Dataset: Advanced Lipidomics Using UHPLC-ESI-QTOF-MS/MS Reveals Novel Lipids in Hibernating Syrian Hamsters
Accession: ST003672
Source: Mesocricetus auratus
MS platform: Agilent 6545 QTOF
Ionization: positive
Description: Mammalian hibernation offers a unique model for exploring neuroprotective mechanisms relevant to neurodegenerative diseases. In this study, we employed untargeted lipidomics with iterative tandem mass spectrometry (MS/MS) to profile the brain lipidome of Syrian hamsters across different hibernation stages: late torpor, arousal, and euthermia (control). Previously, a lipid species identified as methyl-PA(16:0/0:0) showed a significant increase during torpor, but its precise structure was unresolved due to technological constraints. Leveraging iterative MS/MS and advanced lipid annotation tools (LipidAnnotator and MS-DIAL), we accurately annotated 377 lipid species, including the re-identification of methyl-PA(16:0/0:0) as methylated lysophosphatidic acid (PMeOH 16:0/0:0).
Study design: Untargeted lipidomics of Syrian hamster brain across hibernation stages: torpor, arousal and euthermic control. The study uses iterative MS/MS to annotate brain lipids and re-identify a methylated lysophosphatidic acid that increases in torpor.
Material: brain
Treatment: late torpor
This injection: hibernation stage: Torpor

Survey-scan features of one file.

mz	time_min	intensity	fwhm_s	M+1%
453.430	12.67	1.5e3	7	-
722.712	12.67	1.3e3	5	-
1143.367	12.67	1.1e3	4	94
944.751	12.67	6.4e2	5	-
642.602	12.69	2.7e3	6	52
647.558	12.69	2.5e3	7	41
663.532	12.69	1.4e3	7	41
172.096	12.69	6.1e2	17	-
329.018	12.69	5.3e2	7	-
1039.812	12.71	1.2e3	9	57
699.657	12.71	1.1e3	14	-
829.697	12.71	7.6e2	16	-
649.658	12.71	6.0e2	27	-
586.459	12.71	6.0e2	13	-
436.384	12.71	5.0e2	12	-
877.761	12.71	4.5e2	11	-
866.763	12.72	1.9e3	25	-
575.028	12.72	6.4e2	15	-
698.629	12.72	5.9e2	7	-
319.284	12.74	8.1e2	71	-
791.688	12.74	7.4e2	24	-
116.107	12.74	5.6e2	25	-
895.734	12.74	5.6e2	9	-
558.437	12.74	5.6e2	6	-
186.221	12.74	4.8e2	6	-
869.720	12.76	2.5e3	14	66
493.420	12.76	7.7e2	337	-
117.147	12.76	5.7e2	10	-
760.580	12.76	5.6e2	31	-
765.672	12.76	5.6e2	7	-
323.042	12.76	5.4e2	5	-
1013.797	12.77	2.5e3	9	52
955.806	12.77	1.5e3	8	52
689.021	12.77	6.2e2	43	-
279.159	12.77	6.1e2	22	-
181.169	12.77	5.8e2	22	-
929.790	12.77	5.7e2	5	-
999.783	12.77	5.4e2	9	-
361.365	12.77	5.1e2	9	-
550.628	12.77	4.8e2	12	-
817.610	12.79	2.5e3	4	70
1258.412	12.79	1.6e3	5	117
1257.412	12.79	1.3e3	6	-
828.692	12.79	7.6e2	13	-
972.770	12.79	6.2e2	6	-
823.746	12.79	6.0e2	13	-
270.967	12.79	5.5e2	27	-
484.408	12.79	5.4e2	8	-
103.956	12.79	4.9e2	9	-
740.717	12.81	1.1e3	12	-
667.649	12.81	1.1e3	31	-
603.534	12.81	1.0e3	7	-
608.607	12.81	7.9e2	21	-
283.011	12.81	7.8e2	27	-
959.838	12.81	7.3e2	7	-
172.096	12.81	6.3e2	17	-
221.117	12.81	6.0e2	27	-
367.033	12.81	5.4e2	19	-
613.475	12.81	5.1e2	7	-
710.707	12.82	1.0e3	15	-
768.754	12.82	9.4e2	7	-
817.700	12.82	6.5e2	7	-
793.737	12.82	4.8e2	8	-
553.531	12.82	4.8e2	6	-
950.770	12.84	3.6e3	4	-
712.644	12.84	2.1e3	7	60
736.728	12.84	1.4e3	5	50
607.603	12.84	1.2e3	22	-
661.574	12.84	1.2e3	5	65
325.228	12.84	1.2e3	103	-
892.718	12.84	8.5e2	4	-
949.893	12.84	5.9e2	9	-
365.105	12.84	5.4e2	13	-
697.646	12.86	2.7e3	8	53
656.620	12.86	1.3e3	5	-
894.795	12.86	1.2e3	27	-
262.981	12.86	7.4e2	61	-
677.547	12.86	5.6e2	5	-
861.675	12.87	2.9e3	5	56
779.687	12.87	1.6e3	10	51
624.624	12.87	1.1e3	31	-
738.662	12.87	8.0e2	9	-
151.122	12.87	5.9e2	8	-
337.179	12.87	5.7e2	21	-
240.153	12.87	5.0e2	12	-
655.633	12.89	1.4e3	6	-
128.125	12.89	1.3e3	38	-
739.657	12.89	8.7e2	23	-
837.763	12.89	8.1e2	33	-
909.751	12.89	7.2e2	11	-
416.373	12.89	6.1e2	5	-
465.331	12.89	5.9e2	9	-
228.196	12.89	5.3e2	13	-
521.336	12.90	5.5e2	7	-
824.753	12.90	5.5e2	11	-
496.983	12.90	4.9e2	9	-
1332.431	12.92	1.6e3	5	114
842.708	12.92	1.4e3	14	75
961.780	12.92	1.1e3	6	70
726.661	12.92	1.0e3	15	46
